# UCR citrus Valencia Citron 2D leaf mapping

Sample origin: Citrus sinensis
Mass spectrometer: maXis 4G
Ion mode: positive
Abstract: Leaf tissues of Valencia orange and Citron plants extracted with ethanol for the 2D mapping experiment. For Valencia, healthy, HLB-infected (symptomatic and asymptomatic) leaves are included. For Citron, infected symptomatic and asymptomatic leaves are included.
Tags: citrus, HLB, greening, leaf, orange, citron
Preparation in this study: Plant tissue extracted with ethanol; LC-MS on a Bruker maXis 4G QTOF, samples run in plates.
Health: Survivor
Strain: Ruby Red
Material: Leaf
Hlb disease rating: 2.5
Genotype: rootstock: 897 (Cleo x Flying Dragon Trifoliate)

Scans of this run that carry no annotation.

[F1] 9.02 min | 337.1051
131.048 6
229.086 9
251.909 8
252.910 7
274.934 7
290.236 8
294.017 12
296.343 7
296.702 8
297.037 7
297.128 6
299.897 10
305.075 7
306.102 12
308.903 6
312.931 7
332.902 6
337.103 100

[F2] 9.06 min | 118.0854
116.969 21
117.074 9
117.959 11
117.980 4
118.065 5
118.087 100

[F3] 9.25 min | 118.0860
116.067 4
118.086 100

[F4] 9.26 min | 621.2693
405.221 4
419.227 4
431.197 5
437.846 4
447.216 7
451.012 4
474.214 7
519.228 4
520.247 4
521.251 9
533.231 4
542.826 4
547.229 5
548.240 6
549.258 8
550.254 4
593.278 7
621.270 100

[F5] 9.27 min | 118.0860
96.991 5
118.086 100

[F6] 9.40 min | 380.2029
81.069 13
91.040 7
99.050 8
171.110 10
207.134 8
215.075 9
217.076 8
225.999 8
251.090 12
281.106 17
281.150 9
282.108 10
284.846 8
299.115 61
306.058 12
335.971 8
336.190 8
380.204 100

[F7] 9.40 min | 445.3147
95.084 17
177.114 10
183.178 11
241.215 100
242.219 12
245.139 13
270.126 13
298.858 12
338.884 11
357.860 11
365.885 10
394.844 10
402.485 10
412.078 11
414.833 12
415.388 10
427.308 17
428.312 17

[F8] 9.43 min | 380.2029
177.007 4
192.176 5
207.069 5
216.989 4
223.064 4
241.100 4
281.109 10
282.119 5
299.115 36
300.121 5
304.112 4
308.907 4
317.179 7
320.887 5
342.879 7
349.775 4
359.074 4
380.202 100

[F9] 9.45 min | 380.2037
107.089 8
137.127 7
156.039 9
205.063 6
232.131 7
250.097 7
280.927 12
281.109 13
288.134 8
299.117 28
317.183 15
320.873 7
335.178 7
338.368 6
340.896 8
360.197 7
367.373 9
380.204 100

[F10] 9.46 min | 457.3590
125.134 14
192.913 12
222.118 14
256.207 14
291.850 13
321.881 12
366.879 20
369.377 21
398.890 17
403.336 20
416.710 12
421.348 52
421.836 12
438.362 17
439.359 19
455.182 15
455.342 17
457.354 100

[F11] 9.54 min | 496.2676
207.082 14
218.073 13
237.031 14
259.214 12
315.146 12
317.170 18
317.187 23
321.058 13
333.178 12
335.185 34
414.495 12
436.841 17
458.924 13
460.235 12
487.266 86
487.767 100
493.268 17
496.273 29

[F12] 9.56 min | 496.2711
98.973 15
143.004 15
266.115 14
317.182 19
324.112 19
333.176 18
335.190 29
335.260 14
336.192 14
380.711 21
423.213 15
432.163 16
470.843 14
479.399 23
487.261 100
487.760 73
488.260 22
496.267 33

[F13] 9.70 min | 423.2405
95.080 13
110.985 14
118.918 15
167.026 15
218.916 15
237.073 16
273.100 15
335.198 20
349.163 15
352.843 14
367.182 20
369.369 14
374.198 20
382.701 15
387.411 18
398.028 14
420.752 17
423.241 100

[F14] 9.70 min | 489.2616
170.999 62
185.021 55
240.939 57
242.054 60
247.083 88
254.931 55
265.162 100
285.099 60
286.971 60
310.874 64
311.850 76
337.125 67
337.146 74
337.744 57
354.845 71
372.866 55
413.804 57
453.331 57

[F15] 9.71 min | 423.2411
137.034 12
162.055 13
240.867 12
273.101 19
284.128 16
331.225 13
335.196 16
338.887 16
343.334 12
349.166 43
367.184 46
368.180 26
368.874 15
374.190 14
382.198 19
391.093 16
405.349 13
423.241 100

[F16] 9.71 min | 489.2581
85.026 7
139.959 8
152.113 7
224.063 8
229.089 8
233.129 8
240.093 7
280.921 7
287.187 7
349.152 10
363.171 7
365.805 8
405.306 7
432.279 9
437.819 7
485.286 7
486.984 8
489.256 100

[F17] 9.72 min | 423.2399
110.917 8
155.107 7
173.052 7
233.141 7
237.078 8
284.129 10
288.918 12
317.176 13
331.159 12
346.859 8
349.168 23
367.178 23
368.194 11
374.716 8
376.198 8
382.347 8
414.742 14
423.243 100

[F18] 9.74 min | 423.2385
81.071 12
95.090 11
177.000 11
187.115 15
198.050 11
227.091 12
255.091 16
261.222 19
262.086 11
288.912 13
322.376 11
335.184 34
346.043 12
348.781 19
367.186 23
416.913 19
421.338 12
423.239 100

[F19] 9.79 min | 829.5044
177.130 6
248.943 4
269.158 5
313.284 5
333.203 4
335.261 6
413.210 6
415.797 4
507.391 6
519.295 8
551.274 10
651.448 12
652.468 6
653.736 4
723.779 4
746.371 4
825.960 5
829.510 100

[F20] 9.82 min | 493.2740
83.081 12
150.079 9
194.130 9
215.077 8
269.101 9
287.113 20
342.653 9
349.186 15
367.183 9
407.841 21
429.691 10
444.243 24
444.751 12
444.838 9
452.245 13
462.812 8
491.206 9
493.281 100

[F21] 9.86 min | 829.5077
325.297 5
336.268 4
519.286 10
524.103 4
531.384 4
551.288 5
659.148 5
667.167 4
708.585 4
717.912 4
743.413 4
818.389 4
825.978 4
826.020 4
826.389 4
826.477 6
827.046 4
829.504 100

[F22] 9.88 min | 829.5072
131.085 6
235.230 8
313.282 7
333.207 6
335.256 18
354.184 7
365.961 7
507.093 10
507.402 12
519.287 16
552.292 9
565.216 8
594.783 7
611.239 6
636.242 6
682.210 7
765.066 7
829.510 100

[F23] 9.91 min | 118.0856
76.931 4
78.984 5
95.945 6
118.084 100

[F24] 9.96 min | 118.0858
116.968 19
117.958 22
117.979 5
118.086 100

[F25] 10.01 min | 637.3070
124.080 11
239.046 16
243.221 16
336.991 16
337.017 15
393.084 13
396.301 11
475.323 11
487.241 15
559.960 12
563.062 11
575.273 11
579.670 15
581.240 55
611.989 12
617.777 12
635.290 35
637.308 100

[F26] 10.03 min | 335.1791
85.102 8
95.083 12
123.116 9
135.006 16
141.025 10
149.129 8
214.060 10
221.031 8
241.213 27
242.204 10
261.068 20
266.033 10
268.259 8
298.907 12
311.162 8
312.934 10
318.099 10
335.182 100

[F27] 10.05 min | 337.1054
85.098 8
95.085 19
149.123 9
185.013 18
193.123 9
241.202 12
243.054 14
261.060 18
279.078 12
284.086 8
303.737 11
306.875 8
317.171 15
320.875 8
331.215 16
335.180 77
335.228 24
337.106 100

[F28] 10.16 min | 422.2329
85.026 9
98.035 9
111.077 10
127.014 11
173.141 11
211.095 13
219.173 10
233.015 12
302.828 11
313.189 20
328.859 10
329.152 10
331.228 15
335.260 15
347.152 14
352.866 10
365.170 17
422.236 100

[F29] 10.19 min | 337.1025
83.082 10
132.096 9
173.131 11
203.016 14
212.146 9
214.810 6
245.021 10
270.887 8
295.931 8
296.863 7
304.168 14
304.703 6
305.201 8
307.137 7
310.913 11
313.878 10
331.212 14
337.107 100

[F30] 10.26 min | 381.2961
114.014 9
139.109 8
190.990 10
201.093 10
245.157 11
257.081 15
264.874 14
285.892 14
313.155 11
320.371 8
336.172 9
336.916 12
338.356 11
339.225 8
342.265 14
342.308 8
362.372 13
381.295 100

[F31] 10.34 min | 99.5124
97.009 100
99.511 46

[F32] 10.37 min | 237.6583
85.098 8
90.977 15
95.082 9
132.003 11
135.863 10
137.115 12
149.012 17
150.015 19
154.925 11
167.020 46
189.959 9
208.146 16
215.912 11
217.142 100
223.121 10
226.152 72
226.939 12
229.153 12

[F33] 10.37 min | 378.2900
81.069 3
95.087 4
112.027 10
119.897 3
131.004 4
149.016 4
167.023 4
223.049 8
230.211 3
245.160 6
267.267 5
314.105 3
341.236 16
341.308 11
346.327 3
359.245 19
360.258 6
378.290 100

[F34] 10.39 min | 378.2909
85.102 4
112.028 13
131.002 7
149.013 8
167.022 5
209.081 3
223.047 12
245.158 3
267.271 8
268.273 3
341.238 11
341.306 19
342.237 4
342.305 4
359.247 22
359.319 10
360.252 7
378.289 100

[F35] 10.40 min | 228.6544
90.977 21
115.054 22
123.946 22
131.001 34
147.044 39
159.046 33
163.037 26
171.045 33
175.037 100
187.041 77
188.035 21
189.051 62
198.108 25
200.048 33
210.234 29
213.054 68
214.062 55
227.124 29

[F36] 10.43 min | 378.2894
81.069 5
97.099 5
112.026 11
149.010 8
153.992 4
167.022 5
223.049 15
245.158 11
267.266 14
323.225 7
341.235 14
341.305 14
342.240 8
342.304 6
359.246 24
359.311 8
360.328 5
378.291 100

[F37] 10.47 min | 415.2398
95.083 14
177.012 22
217.041 14
259.088 13
259.205 34
277.134 14
333.165 16
333.707 20
335.187 41
343.159 15
351.182 15
373.207 21
373.710 19
373.855 13
406.236 100
406.742 78
407.235 14
415.241 17

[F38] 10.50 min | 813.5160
77.017 2
159.828 2
185.136 2
244.101 2
245.136 2
335.262 2
376.818 2
500.769 2
519.292 7
533.167 2
535.288 8
536.290 3
591.321 3
612.469 3
613.466 2
810.523 2
811.504 2
813.514 100

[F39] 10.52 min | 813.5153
184.075 3
194.950 3
208.855 3
233.216 3
335.246 3
493.202 3
519.077 3
519.296 6
535.293 9
536.272 4
595.305 3
612.468 3
613.471 3
750.031 3
771.273 3
810.517 3
811.446 3
813.514 100

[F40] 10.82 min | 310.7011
111.116 48
135.082 43
150.054 43
169.870 49
200.863 48
232.179 90
235.167 46
242.131 60
249.153 58
258.153 98
262.938 61
270.172 48
279.148 48
291.185 52
297.745 43
299.200 61
300.175 46
309.129 100

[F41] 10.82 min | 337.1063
100.071 8
207.171 11
233.224 8
250.911 10
255.125 9
256.815 12
285.105 10
288.859 18
289.850 11
291.156 8
292.843 10
295.940 10
314.175 14
316.828 8
317.383 8
319.295 7
320.313 14
337.103 100

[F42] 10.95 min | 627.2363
125.061 4
289.228 4
459.216 8
480.169 10
481.180 8
496.183 5
497.188 4
503.242 4
539.180 10
560.731 4
563.264 5
567.220 20
568.222 6
569.204 7
598.201 4
625.440 5
625.729 4
627.237 100

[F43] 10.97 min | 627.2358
80.053 4
335.295 4
401.824 4
432.102 4
465.150 5
494.189 6
539.181 4
539.952 6
541.204 5
555.216 4
564.780 4
567.223 15
568.209 6
569.216 7
571.549 4
591.267 4
617.826 4
627.238 100

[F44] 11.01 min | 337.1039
109.099 9
182.991 10
191.973 11
197.118 9
224.198 12
228.890 6
239.252 18
242.845 11
248.887 7
268.295 6
290.860 8
297.118 9
299.176 7
302.289 8
318.326 8
335.157 9
337.105 100

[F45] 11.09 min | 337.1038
102.970 10
133.102 8
159.000 13
161.058 10
161.134 7
162.900 12
210.227 9
228.978 9
229.092 9
238.918 7
250.254 7
293.902 9
296.163 10
298.313 100
299.318 19
308.858 12
320.315 10
337.104 87

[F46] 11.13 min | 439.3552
124.076 7
125.096 6
189.167 7
191.007 5
192.149 6
250.111 5
286.767 5
288.236 9
354.237 5
359.124 5
367.802 5
403.330 6
405.342 5
406.373 6
415.833 5
421.350 8
422.401 5
439.351 100

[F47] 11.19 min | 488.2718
121.102 5
124.991 5
127.038 3
158.999 3
177.039 4
189.010 3
196.111 3
219.049 6
317.181 24
318.183 4
335.190 39
335.257 7
336.193 11
349.160 8
349.658 4
358.205 3
407.243 4
488.274 100

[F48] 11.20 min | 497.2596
85.027 25
91.036 23
140.983 26
163.056 23
189.009 40
217.038 20
226.045 27
227.055 23
228.050 21
261.219 20
279.091 32
281.089 26
332.149 62
335.153 100
335.259 45
336.148 43
337.140 43
494.579 23

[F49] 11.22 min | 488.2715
85.026 6
97.030 5
109.100 4
121.103 3
131.090 3
158.996 4
170.998 5
189.010 3
196.116 3
228.057 4
245.107 4
317.182 17
318.186 5
335.188 34
336.192 7
337.203 4
483.855 4
488.272 100

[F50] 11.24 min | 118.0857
76.933 29
85.032 6
118.084 100

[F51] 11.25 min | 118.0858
85.945 5
118.085 100

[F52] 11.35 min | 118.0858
116.969 25
117.957 43
117.979 5
118.086 100

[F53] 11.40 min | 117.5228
76.933 100
94.012 49

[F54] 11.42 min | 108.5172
97.006 13
98.012 100
106.012 35

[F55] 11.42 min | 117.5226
76.934 100
94.943 83

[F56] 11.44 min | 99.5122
88.004 31
97.008 100
98.009 76

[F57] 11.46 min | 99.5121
88.005 100
97.010 75
98.005 46

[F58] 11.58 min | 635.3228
433.203 2
433.241 2
446.209 2
447.215 5
448.222 2
459.219 2
460.226 5
461.233 6
462.235 3
473.233 2
533.251 4
534.263 2
561.285 16
562.285 5
563.299 6
564.307 2
607.292 2
635.323 100

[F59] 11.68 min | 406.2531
85.029 26
139.997 18
145.049 19
160.026 13
188.020 18
269.162 12
286.148 12
312.165 15
377.730 14
384.739 12
385.738 69
386.240 43
386.653 18
386.744 23
394.233 11
394.744 100
395.743 27
403.194 12

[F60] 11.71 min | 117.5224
76.935 100
93.955 95

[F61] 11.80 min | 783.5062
85.102 8
150.133 7
158.017 9
184.073 72
185.074 28
195.007 9
195.151 9
243.076 7
337.033 11
492.888 9
519.302 13
533.413 8
632.511 10
681.527 7
736.493 7
770.769 9
779.513 11
783.502 100

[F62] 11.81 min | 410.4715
105.109 5
134.104 5
142.040 6
146.110 7
176.992 5
186.220 6
233.935 4
238.886 4
271.012 6
278.997 3
300.170 5
306.809 5
310.012 3
324.119 5
357.833 4
369.143 4
387.775 4
410.471 100

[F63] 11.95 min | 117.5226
94.942 78
113.021 100

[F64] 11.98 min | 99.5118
88.005 100
88.503 16
97.009 96
98.004 33
99.514 80

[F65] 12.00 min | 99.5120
88.004 79
89.003 34
97.009 100
98.007 20

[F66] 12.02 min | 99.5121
87.996 14
92.946 15
97.009 100
98.007 20

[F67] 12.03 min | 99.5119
82.937 59
88.003 63
97.009 100
98.007 41

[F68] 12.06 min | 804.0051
135.120 6
173.131 5
174.990 4
184.072 6
203.023 5
279.077 4
335.151 9
335.258 13
336.261 6
409.180 4
497.314 21
498.311 6
521.298 9
571.248 5
799.525 14
800.527 100
801.530 18
803.997 46

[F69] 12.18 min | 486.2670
91.036 21
109.101 14
143.040 19
176.982 17
178.965 17
189.006 22
190.988 19
229.046 20
310.099 100
313.277 20
314.278 20
323.108 15
335.148 20
358.147 91
358.651 29
359.144 55
457.319 15
486.267 37

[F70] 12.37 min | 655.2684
201.076 5
254.958 5
358.785 5
445.237 5
468.200 5
479.164 5
495.178 6
521.201 8
531.233 11
564.635 6
567.222 5
595.239 19
596.191 6
596.261 10
597.244 10
607.287 5
627.260 8
655.269 100

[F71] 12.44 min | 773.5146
184.066 6
194.999 7
195.132 6
200.121 6
283.022 6
287.186 6
335.253 12
459.296 6
519.317 7
591.485 8
602.678 6
638.263 6
647.453 6
697.339 6
769.470 11
770.475 7
770.507 9
773.515 100

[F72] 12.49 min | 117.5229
76.933 67
85.042 93
103.952 100

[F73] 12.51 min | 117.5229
116.071 11
116.972 100
117.071 18
117.958 13

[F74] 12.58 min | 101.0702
98.010 7
101.070 100
